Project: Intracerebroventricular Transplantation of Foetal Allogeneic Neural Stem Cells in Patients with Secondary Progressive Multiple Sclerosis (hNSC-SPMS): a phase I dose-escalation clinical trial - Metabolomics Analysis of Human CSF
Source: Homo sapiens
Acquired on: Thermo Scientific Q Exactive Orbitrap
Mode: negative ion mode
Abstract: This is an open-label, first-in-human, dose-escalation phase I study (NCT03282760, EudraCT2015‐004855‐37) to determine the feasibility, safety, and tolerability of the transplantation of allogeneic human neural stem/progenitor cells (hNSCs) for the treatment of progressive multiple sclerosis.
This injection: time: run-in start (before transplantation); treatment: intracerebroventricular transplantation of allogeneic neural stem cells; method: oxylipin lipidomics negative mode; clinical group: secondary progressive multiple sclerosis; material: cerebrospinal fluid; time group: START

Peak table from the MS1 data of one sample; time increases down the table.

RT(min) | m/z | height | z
6.56 | 278.1510 | 2.0e4 | -
6.57 | 225.1603 | 2.3e4 | -
6.58 | 159.0405 | 2.7e4 | -
6.59 | 174.0411 | 2.7e4 | -
6.59 | 226.1193 | 2.5e4 | -
6.59 | 209.0827 | 2.5e4 | -
6.59 | 142.0147 | 2.4e4 | -
6.59 | 220.0722 | 2.4e4 | -
6.60 | 189.0410 | 2.3e4 | -
6.60 | 222.0780 | 2.4e4 | -
6.60 | 168.0193 | 2.1e4 | -
6.61 | 160.0699 | 2.7e4 | -
6.61 | 127.0389 | 2.3e4 | -
6.61 | 202.1078 | 2.1e4 | -
6.61 | 113.0231 | 2.0e4 | -
6.61 | 215.0822 | 2.0e4 | -
6.62 | 160.0615 | 2.6e4 | -
6.62 | 267.1351 | 2.3e4 | -
6.62 | 233.1291 | 2.3e4 | -
6.62 | 128.0116 | 2.2e4 | -
6.62 | 141.0296 | 2.1e4 | -
6.62 | 237.1354 | 2.0e4 | -
6.64 | 171.0430 | 2.3e4 | -
6.64 | 185.0712 | 2.6e4 | -
6.64 | 148.0584 | 2.2e4 | -
6.64 | 186.0301 | 2.0e4 | -
6.65 | 119.0431 | 2.3e4 | -
6.65 | 193.0724 | 2.3e4 | -
6.66 | 224.0934 | 2.5e4 | -
6.67 | 155.0896 | 2.7e4 | -
6.67 | 266.1511 | 2.3e4 | -
6.67 | 108.0077 | 2.3e4 | -
6.68 | 122.0109 | 2.4e4 | -
6.68 | 231.1134 | 2.3e4 | -
6.68 | 215.0821 | 2.3e4 | -
6.68 | 214.1084 | 2.1e4 | -
6.69 | 258.1247 | 2.5e4 | -
6.69 | 117.0081 | 2.5e4 | -
6.70 | 187.9410 | 2.6e4 | -
6.71 | 112.0754 | 2.7e4 | -
6.72 | 168.0193 | 2.1e4 | -
6.72 | 511.2336 | 2.4e4 | -
6.72 | 263.1402 | 2.2e4 | -
6.73 | 198.0414 | 2.7e4 | -
6.73 | 242.0551 | 2.4e4 | -
6.73 | 209.0826 | 2.4e4 | -
6.73 | 202.0729 | 2.1e4 | -
6.73 | 189.0851 | 2.3e4 | -
6.73 | 113.0230 | 2.1e4 | -
6.75 | 174.0411 | 2.6e4 | -
6.75 | 215.0569 | 2.2e4 | -
6.75 | 127.0389 | 2.8e4 | -
6.75 | 196.0720 | 2.7e4 | -
6.77 | 227.1031 | 2.7e4 | -
6.77 | 114.0741 | 2.5e4 | -
6.77 | 256.1301 | 2.5e4 | -
6.77 | 226.1193 | 2.4e4 | -
6.77 | 145.0585 | 2.4e4 | -
6.77 | 200.0459 | 2.9e4 | -
6.77 | 117.0081 | 2.6e4 | -
6.77 | 267.1351 | 2.4e4 | -
6.77 | 155.0896 | 2.3e4 | -
6.77 | 220.0723 | 2.3e4 | -
6.77 | 166.0692 | 2.2e4 | -
6.78 | 228.0775 | 2.6e4 | -
6.79 | 431.1232 | 2.2e4 | -
6.80 | 265.1478 | 2.5e4 | -
6.81 | 172.0381 | 2.7e4 | -
6.81 | 287.1514 | 2.3e4 | -
6.81 | 189.0410 | 2.2e4 | -
6.82 | 176.0709 | 2.4e4 | -
6.84 | 171.0431 | 2.2e4 | -
6.84 | 258.1354 | 2.2e4 | -
6.85 | 214.0616 | 2.4e4 | -
6.85 | 225.0884 | 2.2e4 | -
6.85 | 132.0320 | 2.1e4 | -
6.86 | 223.0729 | 2.2e4 | -
6.87 | 122.0109 | 2.2e4 | -
6.87 | 127.0389 | 2.1e4 | -
6.88 | 220.0722 | 2.4e4 | -
6.88 | 191.1010 | 2.0e4 | -
6.89 | 202.1078 | 2.1e4 | -
6.90 | 272.1505 | 2.6e4 | -
6.90 | 205.0613 | 2.5e4 | -
6.90 | 186.0301 | 2.2e4 | -
6.90 | 233.0928 | 2.1e4 | -
6.91 | 287.1514 | 2.4e4 | -
6.93 | 189.0410 | 2.5e4 | -
6.94 | 219.0770 | 2.7e4 | -
